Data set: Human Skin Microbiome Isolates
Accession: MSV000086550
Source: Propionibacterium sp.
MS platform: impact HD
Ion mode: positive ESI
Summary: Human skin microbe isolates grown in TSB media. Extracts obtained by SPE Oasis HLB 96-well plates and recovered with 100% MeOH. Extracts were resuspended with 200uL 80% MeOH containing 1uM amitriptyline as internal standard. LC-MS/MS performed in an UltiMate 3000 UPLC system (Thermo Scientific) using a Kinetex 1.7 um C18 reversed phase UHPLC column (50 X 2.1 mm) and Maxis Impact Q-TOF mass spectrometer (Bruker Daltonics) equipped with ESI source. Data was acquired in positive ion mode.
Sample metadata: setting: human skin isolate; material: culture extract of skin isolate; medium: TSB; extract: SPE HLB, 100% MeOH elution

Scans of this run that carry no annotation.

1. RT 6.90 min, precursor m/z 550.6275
mass = np.array([550.6270, 298.3361, 184.8671, 229.1355, 547.3535, 477.3352, 277.1269, 299.3394])
int = np.array([100, 8, 5, 2, 2, 2, 2, 2])

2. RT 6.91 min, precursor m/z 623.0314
mass = np.array([540.0031, 623.0309, 558.0146, 477.9859, 475.9891, 393.9625, 455.9837, 413.9705, 415.9661, 331.9438, 351.9496, 541.0081, 289.9312, 373.9558, 125.9637, 457.9780, 269.9227, 395.9608, 333.9377, 287.9326, 311.9383, 291.9244, 329.9482, 353.9463, 478.9843, 290.9156])
int = np.array([100, 92, 37, 36, 24, 23, 20, 16, 13, 11, 10, 8, 8, 5, 5, 5, 5, 4, 4, 4, 4, 4, 4, 4, 4, 4])

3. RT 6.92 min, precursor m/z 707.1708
mass = np.array([707.1717, 607.3856, 551.3234, 495.2622, 357.0620, 224.0531, 705.5244, 705.3807, 299.0458, 704.5183, 223.0403, 359.0174, 361.0129, 225.0249, 519.2521, 705.4762, 439.2081, 356.0621, 286.9950, 552.3322, 663.4507, 664.4599, 197.0611, 608.3917])
int = np.array([100, 6, 4, 4, 4, 3, 3, 3, 3, 2, 2, 2, 2, 2, 2, 2, 2, 2, 2, 2, 2, 2, 2, 2])

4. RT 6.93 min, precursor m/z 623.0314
mass = np.array([540.0038, 623.0321, 477.9848, 558.0151, 393.9631, 475.9893, 455.9827, 415.9659, 413.9713, 331.9431, 541.0079, 351.9500, 289.9301, 457.9795, 373.9576, 395.9583, 333.9392, 353.9474, 291.9259, 290.9153, 478.9768, 309.9421, 269.9223, 371.9571, 311.9358, 247.9156, 287.9341])
int = np.array([100, 80, 40, 33, 23, 23, 21, 16, 16, 11, 9, 9, 9, 7, 5, 5, 5, 5, 4, 4, 4, 4, 4, 4, 3, 3, 3])

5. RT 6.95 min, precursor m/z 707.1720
mass = np.array([707.1707, 551.3242, 705.3770, 705.5008, 495.2681, 607.3870, 703.4982, 663.4659, 357.0626, 664.4510, 237.0899, 90.9462, 496.2733, 311.2821, 284.8001, 356.0632, 200.9320, 608.3923, 437.1918])
int = np.array([100, 12, 9, 8, 7, 7, 6, 5, 5, 5, 5, 4, 4, 4, 4, 4, 4, 4, 3])

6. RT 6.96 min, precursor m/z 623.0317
mass = np.array([540.0043, 623.0321, 477.9850, 558.0142, 475.9898, 393.9634, 455.9826, 413.9698, 331.9432, 415.9672, 351.9511, 541.0060, 289.9283, 353.9444, 269.9228, 457.9762, 373.9577, 287.9348, 478.9872, 329.9451, 290.9162, 395.9584, 311.9365, 333.9384, 309.9368])
int = np.array([100, 83, 39, 32, 23, 22, 21, 15, 13, 13, 11, 10, 7, 6, 6, 6, 5, 5, 5, 5, 4, 4, 4, 4, 4])

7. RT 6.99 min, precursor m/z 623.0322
mass = np.array([540.0035, 623.0322, 477.9849, 558.0139, 475.9879, 393.9623, 455.9818, 413.9698, 331.9438, 415.9640, 541.0076, 351.9518, 289.9286, 353.9475, 373.9540, 290.9154, 457.9766, 391.9686, 269.9206, 329.9499, 333.9391, 125.9646, 287.9352, 311.9372, 349.9532, 559.0126, 274.9192, 395.9597, 478.9824, 291.9265, 352.9391])
int = np.array([100, 83, 37, 31, 24, 23, 16, 15, 15, 13, 11, 11, 8, 6, 5, 5, 5, 5, 5, 5, 5, 4, 4, 4, 4, 4, 4, 4, 4, 3, 3])

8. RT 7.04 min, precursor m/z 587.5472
mass = np.array([587.5469, 519.2604, 558.0173, 184.8687, 585.4389, 255.2144, 487.4096, 529.4473, 515.4399, 247.0383, 375.1029, 193.0651])
int = np.array([100, 7, 4, 3, 3, 2, 2, 1, 1, 1, 1, 1])

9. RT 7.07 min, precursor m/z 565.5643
mass = np.array([282.2660, 310.2979, 283.2684, 311.3000, 309.3142, 281.2817, 284.2788, 299.2974, 327.3290, 563.3762, 328.3301, 312.3117, 300.2965, 563.2850, 184.8680, 158.9369, 179.0855, 298.3392, 562.4239, 267.2547])
int = np.array([100, 85, 25, 20, 17, 17, 10, 9, 7, 6, 5, 5, 5, 5, 4, 4, 3, 3, 3, 3])

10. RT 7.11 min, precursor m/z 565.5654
mass = np.array([310.2985, 282.2655, 311.2992, 283.2661, 299.2913, 327.3262, 309.3160, 281.2821, 284.2789, 184.8685, 312.3115, 563.3837, 563.4199, 123.0135, 300.3040, 563.3525, 165.0740, 563.2905, 221.0990, 337.1507, 209.0629, 328.3251])
int = np.array([100, 99, 24, 20, 19, 16, 13, 12, 7, 6, 5, 5, 5, 4, 4, 4, 3, 3, 3, 3, 3, 3])

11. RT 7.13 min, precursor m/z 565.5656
mass = np.array([310.2987, 282.2649, 311.3018, 327.3254, 299.2922, 283.2706, 281.2829, 309.3169, 284.2805, 312.3134, 328.3258, 563.3672, 184.8669, 562.3967, 300.2978, 563.3192, 226.9312, 563.2827, 333.1837, 335.1693, 132.9634, 293.1205, 209.9222, 267.2554, 197.0572, 123.0137])
int = np.array([100, 95, 28, 24, 24, 24, 19, 17, 11, 9, 7, 6, 5, 4, 4, 4, 4, 3, 3, 3, 3, 3, 3, 3, 3, 3])

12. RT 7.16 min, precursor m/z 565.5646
mass = np.array([310.2985, 282.2661, 311.3036, 299.2945, 283.2687, 309.3163, 281.2819, 327.3253, 312.3130, 300.2950, 563.3953, 328.3318, 284.2736, 267.2544, 90.9461, 223.0761, 562.2947, 563.3135, 221.0956, 181.0623, 207.1138, 321.2321])
int = np.array([100, 96, 21, 20, 18, 18, 15, 13, 8, 7, 5, 5, 5, 4, 4, 3, 3, 3, 2, 2, 2, 2])

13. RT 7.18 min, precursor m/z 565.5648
mass = np.array([310.2988, 282.2657, 311.3020, 299.2943, 283.2696, 327.3278, 281.2839, 309.3144, 284.2819, 300.2972, 328.3303, 565.5672, 563.3615, 312.3142, 184.8663, 267.2547, 209.0619, 341.1363, 563.2502])
int = np.array([100, 86, 27, 23, 20, 19, 15, 11, 9, 8, 6, 5, 5, 4, 3, 3, 2, 2, 2])

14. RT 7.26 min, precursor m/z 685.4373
mass = np.array([685.4363, 311.2832])
int = np.array([100, 1])

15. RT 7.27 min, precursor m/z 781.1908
mass = np.array([781.1906, 116.1152, 359.0205, 357.0609, 356.0624, 355.0654, 299.0514, 226.9352, 283.2508, 301.0501, 361.0210, 284.9983, 777.5588, 158.9373, 778.5690, 371.0892, 430.0802, 360.0186, 267.1053, 372.0968])
int = np.array([100, 12, 6, 5, 4, 4, 4, 3, 2, 2, 2, 2, 2, 2, 2, 2, 2, 2, 2, 2])

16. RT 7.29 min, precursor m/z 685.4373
mass = np.array([685.4378, 311.2831])
int = np.array([100, 1])

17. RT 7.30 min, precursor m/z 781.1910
mass = np.array([781.1898, 116.1147, 355.0601, 495.2631, 357.0573, 105.0397, 118.0940, 779.5130, 361.0141, 323.1707, 351.1635, 200.9317, 184.8704, 284.9964, 223.0451, 293.1228, 551.3356])
int = np.array([100, 34, 10, 7, 7, 6, 5, 5, 5, 4, 4, 4, 4, 4, 4, 4, 4])

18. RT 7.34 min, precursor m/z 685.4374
mass = np.array([685.4377, 297.2681])
int = np.array([100, 1])

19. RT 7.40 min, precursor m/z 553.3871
mass = np.array([550.6255, 551.6293, 313.1689, 298.3321, 553.3850, 551.3527, 184.8699, 315.1679, 193.0616, 314.1714, 551.4462, 551.2605, 123.0170])
int = np.array([100, 49, 15, 6, 4, 4, 3, 3, 2, 2, 2, 2, 2])

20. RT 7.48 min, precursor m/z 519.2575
mass = np.array([519.2590, 517.3770, 517.2531, 517.3077, 516.4520, 184.8717])
int = np.array([100, 11, 4, 4, 4, 3])

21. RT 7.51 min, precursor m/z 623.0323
mass = np.array([540.0041, 623.0303, 477.9839, 558.0132, 475.9895, 393.9652, 413.9707, 455.9799, 541.0088, 331.9436, 415.9646, 289.9276, 351.9496, 290.9139, 329.9474, 125.9638, 269.9210, 457.9838, 291.9271, 287.9348, 349.9511, 391.9685, 621.4190, 167.9791, 311.9374, 309.9390, 620.4453, 559.0193])
int = np.array([100, 76, 39, 34, 30, 20, 17, 14, 14, 13, 13, 10, 7, 7, 6, 6, 6, 6, 5, 5, 5, 4, 4, 4, 4, 4, 4, 3])

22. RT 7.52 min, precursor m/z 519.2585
mass = np.array([519.2589, 517.3716, 184.8681, 209.0583, 517.2560, 270.2988, 516.3546])
int = np.array([100, 12, 9, 7, 4, 3, 3])

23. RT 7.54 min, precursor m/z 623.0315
mass = np.array([540.0034, 623.0320, 477.9853, 558.0163, 475.9893, 393.9624, 331.9454, 413.9724, 455.9839, 541.0065, 415.9667, 621.4269, 289.9324, 351.9522, 353.9472, 292.9089, 411.9771, 125.9631, 290.9160, 478.9749, 287.9348, 373.9577, 457.9767, 329.9531, 269.9228, 354.9341, 291.9273, 395.9578])
int = np.array([100, 90, 46, 33, 24, 24, 17, 17, 15, 13, 12, 11, 10, 10, 7, 6, 6, 6, 6, 6, 6, 6, 6, 5, 5, 5, 4, 4])

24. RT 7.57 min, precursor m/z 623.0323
mass = np.array([623.0320, 540.0033, 477.9849, 558.0164, 475.9893, 393.9628, 455.9826, 331.9441, 413.9686, 541.0092, 289.9284, 415.9666, 351.9485, 621.4114, 311.9334, 494.0009, 267.9267, 620.4385, 290.9137, 457.9762, 478.9777, 373.9620, 349.9509, 287.9344, 246.9102, 353.9480, 291.9228, 519.9961, 283.2530, 411.9781, 416.9515, 274.9144, 289.9952, 309.9407, 125.9669, 456.9831])
int = np.array([100, 98, 50, 39, 24, 24, 22, 18, 16, 10, 9, 9, 9, 8, 7, 7, 7, 7, 6, 6, 6, 6, 6, 5, 5, 5, 4, 4, 4, 4, 4, 4, 4, 4, 4, 4])

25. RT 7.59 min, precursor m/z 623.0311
mass = np.array([623.0300, 540.0038, 477.9849, 558.0166, 393.9651, 455.9794, 475.9909, 415.9620, 351.9501, 289.9289, 287.9344, 541.0076, 331.9396, 353.9418, 413.9624, 457.9811, 204.9563, 456.9886, 621.4302, 373.9515, 291.9226, 274.9182, 391.9736, 371.9625, 620.4398, 416.9537, 478.9824, 311.9333, 411.9751, 602.0239, 145.9746, 352.9337])
int = np.array([100, 99, 43, 28, 25, 22, 20, 15, 11, 10, 10, 9, 9, 9, 7, 7, 7, 7, 6, 6, 6, 6, 5, 5, 5, 5, 5, 4, 4, 4, 4, 4])

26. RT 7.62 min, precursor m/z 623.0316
mass = np.array([540.0040, 623.0299, 558.0138, 477.9840, 455.9827, 393.9634, 475.9883, 415.9658, 331.9449, 289.9295, 413.9716, 541.0114, 621.4207, 287.9383, 457.9806, 351.9472, 290.9142, 245.9207, 274.9226, 125.9643, 333.9440, 267.9262, 269.9234, 478.9863, 619.4512, 329.9449, 416.9459])
int = np.array([100, 74, 32, 30, 23, 23, 19, 15, 14, 13, 13, 10, 9, 8, 8, 7, 6, 6, 5, 5, 5, 5, 5, 4, 4, 4, 4])

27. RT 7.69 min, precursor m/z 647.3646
mass = np.array([647.3631, 158.9413, 645.5618, 226.9322, 441.2855, 645.5062, 645.3382, 645.4705, 181.0644, 197.0579, 240.9515, 348.1733, 247.0405, 586.5306, 644.5250, 385.2177, 216.9001, 303.1446, 137.0357])
int = np.array([100, 7, 5, 4, 3, 3, 3, 3, 3, 2, 2, 2, 2, 2, 2, 2, 2, 2, 2])

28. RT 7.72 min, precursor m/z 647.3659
mass = np.array([647.3641, 158.9407, 226.9321, 645.5366, 441.2853, 147.0923, 347.1667, 237.0918, 240.9515, 255.1061, 645.4460, 205.0249, 291.1043, 64.9435, 281.1187, 645.3503, 184.8698, 123.0134, 209.9269, 400.2023, 235.1114, 645.4105, 132.9621])
int = np.array([100, 4, 3, 2, 2, 2, 2, 2, 2, 1, 1, 1, 1, 1, 1, 1, 1, 1, 1, 1, 1, 1, 1])

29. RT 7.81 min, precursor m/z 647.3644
mass = np.array([647.3636, 608.4209, 645.5013, 609.4205, 226.9323, 585.5341, 644.5110, 610.4227, 347.1698, 158.9406, 147.0903, 441.2883, 200.9359, 519.2615, 291.1075, 90.9466])
int = np.array([100, 10, 5, 4, 4, 3, 3, 3, 3, 3, 2, 2, 2, 2, 2, 2])

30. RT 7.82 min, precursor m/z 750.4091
mass = np.array([709.3828, 711.3829, 710.3839, 712.3885, 713.3829, 88.0799, 693.3525, 685.4288, 226.9343, 240.9518, 653.3215])
int = np.array([100, 53, 52, 16, 6, 5, 4, 3, 3, 3, 2])

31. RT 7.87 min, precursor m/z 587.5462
mass = np.array([587.5463, 519.2580, 520.2599, 585.4460, 585.5191, 474.3075, 184.8671, 158.9406, 584.5989, 193.0627, 521.2693, 418.2594, 475.3071, 219.0893, 421.3236, 585.2747, 263.1477])
int = np.array([100, 27, 7, 5, 5, 3, 3, 3, 3, 2, 2, 2, 2, 2, 2, 2, 2])

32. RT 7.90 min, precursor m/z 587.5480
mass = np.array([587.5487, 519.2573, 520.2621, 585.4495, 158.9419, 90.9437, 585.5281, 474.3060, 176.9916, 197.0588, 521.2611, 255.2172, 132.9615, 243.9221, 451.2249, 585.3209, 179.0564, 419.2538])
int = np.array([100, 30, 12, 6, 5, 4, 4, 3, 3, 3, 3, 3, 2, 2, 2, 2, 2, 2])

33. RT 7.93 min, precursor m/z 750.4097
mass = np.array([709.3830, 711.3817, 710.3852, 712.3846, 88.0802, 226.9312, 695.3607, 685.4384, 750.4086, 713.3886, 693.3449])
int = np.array([100, 53, 46, 24, 9, 3, 3, 3, 3, 2, 2])

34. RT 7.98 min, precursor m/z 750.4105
mass = np.array([709.3812, 711.3828, 710.3871, 712.3834, 88.0797, 713.3910, 685.4413, 693.3534, 226.9324, 158.9413, 653.3163, 695.3511, 240.9476, 686.4450])
int = np.array([100, 64, 59, 27, 6, 6, 5, 3, 3, 3, 3, 3, 2, 2])

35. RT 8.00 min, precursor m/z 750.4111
mass = np.array([709.3819, 711.3824, 710.3851, 712.3859, 88.0799, 693.3540, 226.9331, 158.9422, 713.3881, 685.4373, 750.4100, 240.9508, 311.2861, 694.3520, 695.3623])
int = np.array([100, 59, 53, 21, 6, 6, 4, 4, 3, 3, 3, 2, 2, 2, 2])

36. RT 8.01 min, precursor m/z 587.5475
mass = np.array([587.5473, 519.2583, 520.2605, 585.4479, 585.5233, 158.9427, 521.2702, 251.1075, 226.9316, 200.9353, 90.9431, 437.1895, 134.9798, 584.2954, 107.9361, 584.5078, 331.1411, 181.0581])
int = np.array([100, 35, 8, 8, 5, 4, 3, 3, 3, 3, 3, 3, 3, 2, 2, 2, 2, 2])

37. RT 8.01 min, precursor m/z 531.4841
mass = np.array([531.4839, 90.9452, 158.9396, 529.4258, 226.9354, 104.9630, 177.0270, 175.0166, 529.3630, 262.1014])
int = np.array([100, 8, 7, 6, 3, 3, 3, 3, 3, 2])

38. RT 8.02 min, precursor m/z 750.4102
mass = np.array([709.3823, 711.3834, 710.3864, 712.3830, 88.0796, 685.4387, 226.9329, 693.3590, 283.2493, 311.2812, 240.9533, 713.4033])
int = np.array([100, 65, 46, 14, 9, 4, 4, 4, 3, 3, 3, 3])

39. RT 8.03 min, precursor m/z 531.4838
mass = np.array([531.4807, 226.9311, 175.0130, 529.4129, 158.9428, 123.0127, 132.9622, 529.3550, 90.9434, 181.0590, 156.9655, 247.0805, 315.1738])
int = np.array([100, 8, 7, 7, 6, 6, 6, 6, 5, 4, 4, 4, 4])

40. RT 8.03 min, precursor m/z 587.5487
mass = np.array([587.5485, 519.2563, 585.4503, 520.2607, 585.5254, 90.9468, 158.9407, 172.9568, 197.0564, 437.1927, 209.0583, 585.3257, 518.9757, 247.1139, 397.2070])
int = np.array([100, 34, 17, 16, 6, 5, 4, 3, 3, 3, 3, 3, 2, 2, 2])
